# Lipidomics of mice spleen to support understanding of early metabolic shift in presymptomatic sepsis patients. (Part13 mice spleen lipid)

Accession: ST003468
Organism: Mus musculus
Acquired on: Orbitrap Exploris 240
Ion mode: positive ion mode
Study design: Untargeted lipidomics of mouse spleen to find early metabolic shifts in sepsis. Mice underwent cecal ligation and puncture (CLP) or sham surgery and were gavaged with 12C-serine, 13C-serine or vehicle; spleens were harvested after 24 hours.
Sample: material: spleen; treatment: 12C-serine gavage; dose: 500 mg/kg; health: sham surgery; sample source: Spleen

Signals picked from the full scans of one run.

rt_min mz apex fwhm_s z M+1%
12.09 1044.297 5.2e5 14 1 48
12.11 1040.297 1.8e6 14 1 96
12.11 951.199 8.5e5 9 1 46
12.11 782.569 3.9e5 12 1 51
12.12 1005.166 3.0e6 11 1 86
12.12 1026.282 2.6e6 12 1 89
12.12 778.575 1.5e6 13 1 53
12.12 991.184 1.2e6 11 1 70
12.12 990.190 9.6e5 11 - -
12.12 949.199 8.1e5 11 - -
12.13 989.183 6.7e5 10 - -
12.13 704.559 4.7e5 15 1 59
12.14 938.269 7.3e5 9 1 53
12.14 1011.251 5.7e5 12 - -
12.15 936.270 8.1e5 10 - -
12.16 950.287 4.0e5 11 - -
12.19 1009.165 1.2e6 16 1 54
12.19 937.271 7.2e5 9 - -
12.20 1072.234 2.2e6 12 1 105
12.20 964.301 5.4e5 12 1 93
12.20 1071.219 4.1e5 11 - -
12.22 1086.249 9.1e5 13 1 108
12.22 1067.132 4.8e5 9 1 54
12.23 1100.266 3.7e6 12 1 101
12.23 1066.134 3.7e5 13 - -
12.26 1088.249 9.5e5 12 1 66
12.26 744.261 4.7e5 15 - -
12.26 1151.307 4.1e5 13 1 61
12.27 740.266 2.6e6 10 1 73
12.29 610.221 4.1e6 12 1 55
12.29 1134.254 3.5e6 11 1 97
12.29 1148.309 5.4e5 14 1 98
12.30 1191.317 1.3e6 13 1 105
12.31 1162.285 9.0e5 12 1 107
12.31 1177.296 4.3e5 12 - -
12.32 1156.184 3.7e5 10 - -
12.33 622.221 6.5e5 11 1 52
12.34 1190.316 1.3e6 13 - -
12.38 834.259 2.1e6 16 1 78
12.38 837.256 7.5e5 15 1 48
12.42 836.258 1.4e6 17 - -
12.47 1010.326 1.2e6 11 - -
12.47 1012.325 8.8e5 9 - -
12.51 668.263 6.0e6 11 1 63
12.51 940.283 2.1e6 11 1 53
12.51 1011.327 1.1e6 11 - -
12.51 1013.324 6.0e5 10 1 59
12.52 938.284 2.4e6 11 - -
12.52 1029.176 5.7e5 13 - -
12.53 953.360 7.9e5 10 - -
12.53 967.312 5.7e5 3 - -
12.54 202.078 4.4e6 13 1 12
12.54 815.213 2.7e6 10 - -
12.54 939.285 2.4e6 10 - -
12.54 268.978 1.0e6 10 - -
12.54 1075.233 9.7e5 10 - -
12.54 285.010 7.9e5 10 - -
12.54 1066.135 5.1e5 12 - -
12.54 672.261 4.3e5 9 - -
12.54 908.305 3.7e5 9 1 85
12.55 355.070 2.3e6 11 1 28
12.55 299.062 1.8e6 12 1 22
12.55 1072.234 1.6e6 13 1 96
12.55 754.575 1.4e6 12 1 53
12.55 894.445 6.8e5 10 - -
12.55 1030.173 5.9e5 9 - -
12.55 776.231 5.2e5 78 - -
12.55 308.026 5.0e5 10 - -
12.55 944.310 4.5e5 8 1 80
12.55 810.598 4.5e5 15 - -
12.55 415.037 4.0e5 11 - -
12.55 655.470 3.9e5 7 - -
12.56 1100.266 4.1e6 10 1 96
12.56 934.346 3.3e6 10 1 94
12.56 1086.246 1.0e6 9 1 65
12.56 907.314 7.1e5 9 - -
12.56 728.558 6.9e5 11 - -
12.56 1028.177 6.8e5 9 - -
12.56 634.541 6.3e5 10 1 51
12.56 833.652 5.6e5 11 1 51
12.56 223.078 5.1e5 10 - -
12.56 832.241 4.7e5 9 1 73
12.56 877.275 4.6e5 9 1 86
12.57 816.215 2.1e6 10 1 83
12.57 914.232 1.4e6 15 1 83
12.57 933.324 1.3e6 11 - -
12.57 919.310 1.3e6 11 - -
12.57 1067.134 7.7e5 7 1 54
12.57 894.147 7.5e5 10 - -
12.57 1065.135 6.9e5 9 - -
12.57 906.315 6.0e5 10 - -
12.57 429.089 5.7e5 8 - -
12.57 1050.156 5.0e5 12 1 85
12.57 918.311 4.9e5 10 - -
12.57 225.043 4.6e5 7 - -
12.57 1076.234 4.5e5 11 - -
12.57 954.356 4.1e5 9 - -
12.58 359.028 1.2e6 12 1 36
12.58 344.976 3.7e5 12 - -
12.58 223.328 3.7e5 11 - -
12.59 203.086 8.2e5 12 - -
12.59 943.303 5.1e5 8 - -
12.60 282.905 3.8e5 120 - -
12.61 785.654 6.8e5 15 1 52
12.65 777.233 4.4e5 80 - -
12.67 964.301 3.4e6 11 1 94
12.67 936.270 3.7e5 7 - -
12.68 780.590 4.3e5 12 - -
12.76 990.189 1.6e6 10 - -
12.77 991.183 2.0e6 11 1 61
12.77 1008.165 1.8e6 12 - -
12.77 989.184 8.9e5 10 - -
12.77 1025.264 4.0e5 17 - -
12.79 989.240 5.2e6 16 1 36
12.79 1011.252 1.3e6 10 - -
12.79 1010.252 1.1e6 12 - -
12.79 745.192 6.4e5 10 1 40
12.79 846.310 6.0e5 11 1 77
12.81 818.279 5.3e6 12 1 76
12.81 741.195 5.2e6 11 1 72
12.81 949.199 4.2e5 17 - -
12.82 796.585 4.9e6 13 1 52
12.85 818.566 3.8e5 12 - -
12.86 610.541 5.0e5 11 - -
12.86 950.201 3.8e5 16 - -
12.94 668.263 8.8e5 12 1 63
12.97 566.551 6.3e5 10 1 37
13.01 864.648 8.7e5 16 - -
13.03 838.633 7.2e5 14 1 52
13.05 1026.283 5.0e6 8 1 97
13.05 1005.166 4.2e6 8 1 88
13.05 991.186 3.6e6 7 1 60
13.05 989.187 2.6e6 7 - -
13.05 877.160 8.8e5 8 - -
13.06 990.185 3.1e6 8 - -
13.06 969.209 2.8e6 7 - -
13.06 968.210 2.8e6 8 - -
13.06 967.211 2.5e6 7 - -
13.06 1017.265 1.7e6 8 - -
13.06 1010.325 9.4e5 14 1 80
13.06 865.650 5.0e5 14 1 37
13.07 1072.235 2.9e6 7 1 95
13.07 971.206 1.1e6 10 1 48
13.07 878.160 8.1e5 7 1 82
13.07 1050.156 5.5e5 7 - -
13.07 720.553 3.9e5 6 - -
13.08 1049.210 1.9e6 8 1 34
13.08 814.632 1.9e6 15 1 47
13.08 1086.250 1.5e6 9 1 99
13.08 1051.152 8.7e5 8 1 72
13.08 1065.133 7.8e5 8 1 99
13.08 1148.310 6.3e5 6 1 100
13.08 1028.181 6.1e5 6 1 103
13.08 1160.232 3.9e5 5 1 87
13.09 1089.249 9.2e5 8 1 59
13.09 1043.226 6.4e5 5 - -
13.09 1042.226 6.0e5 6 - -
13.09 891.212 5.7e5 5 1 74
13.10 1118.224 1.4e6 6 1 103
13.10 742.196 5.2e5 5 - -
13.11 1140.252 7.8e5 5 - -
13.11 1117.226 5.5e5 5 - -
13.11 857.635 3.8e5 3 - -
13.13 615.496 4.8e6 5 1 40
13.13 1191.318 3.9e6 10 1 111
13.13 834.258 3.1e6 4 1 76
13.13 631.470 2.4e6 4 1 38
13.13 1162.290 1.5e6 5 1 98
13.13 1176.295 1.1e6 5 1 91
13.13 708.512 8.6e5 6 - -
13.13 389.397 6.4e5 10 - -
13.13 638.572 5.8e5 3 - -
13.13 774.567 5.0e5 4 - -
13.13 1282.214 4.1e5 4 1 110
13.13 686.202 3.7e5 3 - -
13.14 651.145 4.8e6 3 1 60
13.14 1254.187 2.4e6 5 1 105
13.14 1058.254 1.9e6 6 - -
13.14 663.454 1.5e6 7 - -
13.14 796.183 1.2e6 3 - -
13.14 952.263 1.2e6 4 - -
13.14 953.265 1.1e6 3 - -
13.14 1223.328 1.0e6 3 1 105
13.14 870.310 9.6e5 3 - -
13.14 871.311 9.1e5 3 - -
13.14 722.529 7.5e5 6 - -
13.14 1222.250 5.6e5 6 - -
13.14 1237.266 5.2e5 3 - -
13.14 681.485 5.1e5 6 - -
13.14 468.389 4.9e5 5 - -
13.14 799.587 4.2e5 3 - -
13.15 1311.249 2.3e6 5 1 114
13.15 1060.255 1.7e6 6 - -
13.15 824.651 1.6e6 3 - -
13.15 1002.286 1.3e6 6 - -
13.15 800.271 1.2e6 3 - -
13.15 778.576 1.1e6 3 - -
13.16 1104.264 2.9e6 8 - -
13.16 1255.280 1.8e6 3 - -
13.18 1088.323 2.9e6 5 - -
13.18 227.022 1.5e6 5 - -
13.19 1081.254 6.1e6 3 - -
13.19 203.086 6.0e6 5 - -
13.19 1098.319 4.7e6 4 - -
13.19 429.088 4.0e6 5 - -
13.19 371.101 3.7e6 5 - -
13.19 1057.286 3.6e6 5 - -
13.19 268.082 3.4e6 5 - -
13.19 268.581 3.3e6 4 - -
13.19 268.331 3.0e6 4 - -
13.19 796.585 2.8e6 5 - -
13.19 268.830 2.4e6 4 - -
13.19 823.604 2.1e6 3 - -
13.19 415.037 2.0e6 4 - -
13.19 341.018 2.0e6 5 - -
13.19 344.976 1.8e6 5 - -
13.20 1113.334 5.4e6 6 - -
13.20 225.043 3.8e6 4 - -
13.20 268.072 2.6e6 5 - -
13.20 445.120 2.5e6 3 - -
13.20 268.572 2.4e6 5 - -
13.20 1139.253 2.3e6 10 - -
13.20 1087.324 2.3e6 6 - -
13.20 281.051 2.1e6 5 - -
13.20 372.102 1.9e6 4 - -
13.20 1124.321 1.7e6 5 - -
13.21 308.025 2.6e6 5 - -
13.21 223.064 2.1e6 3 - -
13.22 1062.253 3.1e6 8 - -
13.22 972.208 2.7e6 4 - -
13.22 877.160 1.9e6 3 - -
13.23 877.305 2.6e6 3 - -
13.23 876.304 2.5e6 3 - -
13.23 878.305 2.3e6 3 - -
13.23 991.185 2.2e6 3 - -
13.23 890.316 1.3e6 3 - -
13.23 788.957 1.3e6 5 - -
13.23 839.617 8.8e5 8 - -
13.24 624.236 5.3e6 4 - -
13.24 625.237 3.6e6 3 1 56
13.24 657.486 3.0e6 3 - -
13.24 777.574 1.2e6 9 - -
13.24 846.626 1.0e6 11 - -
13.24 704.213 5.7e5 12 - -
13.26 834.258 4.4e6 5 1 70
13.26 790.583 1.4e6 9 - -
13.26 786.828 9.5e5 6 - -
13.26 788.699 6.7e5 9 - -
13.26 823.227 6.4e5 7 - -
13.26 554.176 5.7e5 18 - -
13.27 1160.232 1.6e6 3 1 85
13.27 1011.326 1.2e6 3 - -
13.27 1106.171 1.1e6 2 - -
13.27 762.894 1.1e6 5 - -
13.27 807.218 7.2e5 3 - -
13.27 805.463 6.0e5 5 - -
13.27 748.552 5.7e5 4 - -
13.28 388.394 3.2e6 29 - -
13.28 1049.209 3.0e6 5 - -
13.28 799.669 1.7e6 5 - -
13.28 780.591 1.7e6 3 - -
13.28 772.573 1.1e6 7 - -
13.28 759.228 9.0e5 5 - -
13.28 798.589 8.7e5 5 - -
13.28 809.596 8.5e5 9 - -
13.28 763.008 8.5e5 4 - -
13.28 812.350 8.4e5 7 - -
13.28 821.727 8.4e5 3 - -
13.28 805.095 8.2e5 8 2 143
13.28 783.909 7.2e5 5 - -
13.28 807.095 7.0e5 4 - -
13.28 765.576 6.7e5 15 - -
13.28 815.976 6.3e5 5 - -
13.28 1201.214 6.0e5 12 - -
13.28 785.800 5.6e5 5 - -
13.29 1296.343 4.5e6 3 1 105
13.29 773.653 1.4e6 4 1 48
13.29 757.226 1.4e6 5 - -
13.29 952.261 1.2e6 3 1 80
13.29 766.574 1.1e6 7 - -
13.29 774.571 8.7e5 4 - -
13.29 828.609 7.1e5 5 - -
13.29 747.106 6.3e5 5 - -
13.29 767.677 6.1e5 5 3 127
13.30 1061.254 4.5e6 8 - -
13.30 779.245 1.4e6 4 - -
13.30 774.458 9.6e5 3 - -
13.30 782.243 8.8e5 6 - -
13.30 777.461 8.1e5 5 - -
13.30 761.560 7.3e5 5 - -
13.30 766.119 7.0e5 4 - -
13.30 834.116 6.6e5 13 - -
13.30 1354.403 6.6e5 3 - -
13.30 771.012 5.9e5 6 - -
13.30 1181.191 5.9e5 6 - -
13.30 825.607 5.9e5 5 - -
13.30 786.911 5.8e5 5 3 165
13.30 859.757 5.1e5 5 - -
13.30 779.129 5.0e5 4 - -
13.30 827.608 4.8e5 7 - -
13.31 1224.324 3.9e6 3 1 57
13.31 1222.324 3.0e6 3 1 105
13.31 813.684 1.5e6 4 - -
13.31 785.583 1.2e6 5 1 60
13.31 794.211 1.2e6 3 - -
13.31 819.604 1.1e6 8 - -
13.31 799.592 1.0e6 9 - -
13.31 819.484 9.9e5 3 - -
13.31 830.607 9.5e5 7 - -
13.31 1179.192 9.0e5 8 - -
13.31 1064.253 7.4e5 3 - -
13.31 787.135 7.1e5 6 - -
13.31 821.353 6.7e5 5 - -
13.31 761.447 6.6e5 5 - -
13.31 825.231 6.5e5 5 - -
13.31 832.237 6.0e5 6 - -
13.31 839.492 5.4e5 5 - -
13.32 808.666 1.8e6 4 1 49
13.32 830.653 1.2e6 3 - -
13.32 806.598 1.1e6 7 - -
13.32 795.590 8.8e5 8 - -
13.32 801.468 8.5e5 8 - -
13.32 775.908 7.4e5 8 - -
13.32 1235.251 5.5e5 3 - -
13.32 754.557 4.7e5 5 - -
13.32 629.196 4.0e5 14 - -
13.33 793.584 1.0e6 4 - -
13.33 772.683 7.9e5 5 - -
13.33 767.899 7.3e5 5 - -
13.33 792.140 7.0e5 5 - -
13.33 778.910 5.4e5 4 - -
13.34 982.257 1.7e6 3 1 96
13.34 1255.189 1.3e6 14 1 102
13.34 1180.190 7.1e5 5 - -
13.34 1178.193 6.7e5 13 - -
13.35 1115.356 1.4e6 12 - -
13.35 610.540 1.2e6 3 - -
13.35 605.584 1.1e6 3 - -
13.35 852.257 7.6e5 6 - -
13.35 837.617 5.5e5 4 - -
13.35 793.805 5.3e5 5 - -
13.35 1213.147 5.0e5 7 - -
13.35 817.937 4.9e5 5 - -
13.35 974.126 4.7e5 4 - -
13.37 892.299 4.1e6 4 1 80
13.37 964.301 1.8e6 3 - -
13.37 937.270 1.6e6 3 1 87
13.37 936.268 1.5e6 3 - -
13.37 1223.250 1.5e6 20 - -
13.37 565.567 1.4e6 9 1 54
13.37 1311.251 1.3e6 9 1 87
13.37 1237.264 1.2e6 19 1 103
13.37 817.603 1.0e6 8 - -
13.37 764.572 1.0e6 16 - -
13.37 1310.253 9.2e5 14 - -
13.37 775.573 7.6e5 9 - -
13.37 950.704 6.4e5 6 - -
13.37 973.723 6.3e5 4 - -
13.37 802.633 6.1e5 5 - -
13.37 962.515 5.4e5 7 - -
13.37 863.639 4.9e5 5 - -
13.37 833.615 4.9e5 9 - -
13.38 1075.234 5.2e6 6 - -
13.38 1090.249 2.3e6 6 1 52
13.38 965.302 2.2e6 3 - -
13.38 1254.190 1.2e6 15 - -
13.38 950.285 1.2e6 5 1 79
13.38 638.656 1.1e6 9 1 49
13.38 824.278 9.7e5 5 - -
13.38 762.563 7.6e5 5 - -
13.38 1070.130 7.3e5 5 - -
13.38 804.929 6.4e5 10 - -
13.38 824.610 5.6e5 3 - -
13.38 881.519 5.2e5 5 - -
13.38 1329.213 5.1e5 12 1 100
13.38 777.129 4.7e5 7 - -
13.39 1198.218 6.1e6 19 - -
13.39 1086.250 5.8e6 6 1 107
13.39 1029.177 2.3e6 5 1 63
13.39 1167.282 7.8e5 7 - -
13.39 1242.167 4.1e5 6 - -
13.39 778.231 3.9e5 10 - -
13.40 1050.153 4.7e6 6 - -
13.40 1140.256 3.3e6 5 1 35
13.40 1132.275 2.1e6 6 1 100
13.40 1196.309 1.3e6 6 1 39
13.40 814.600 7.5e5 10 - -
13.40 857.632 6.0e5 4 - -
13.40 835.617 5.8e5 8 - -
13.40 997.540 3.7e5 5 - -
13.41 1051.153 5.3e6 5 1 62
13.41 748.621 5.1e6 5 1 46
13.41 1089.250 4.1e6 5 - -
13.41 1049.153 3.3e6 7 - -
13.41 1076.232 3.2e6 5 1 48
13.41 1065.133 2.6e6 6 1 106
13.41 1027.179 2.1e6 5 1 102
13.41 937.127 1.6e6 4 1 76
13.41 794.313 1.1e6 3 - -
13.41 1011.170 1.0e6 5 - -
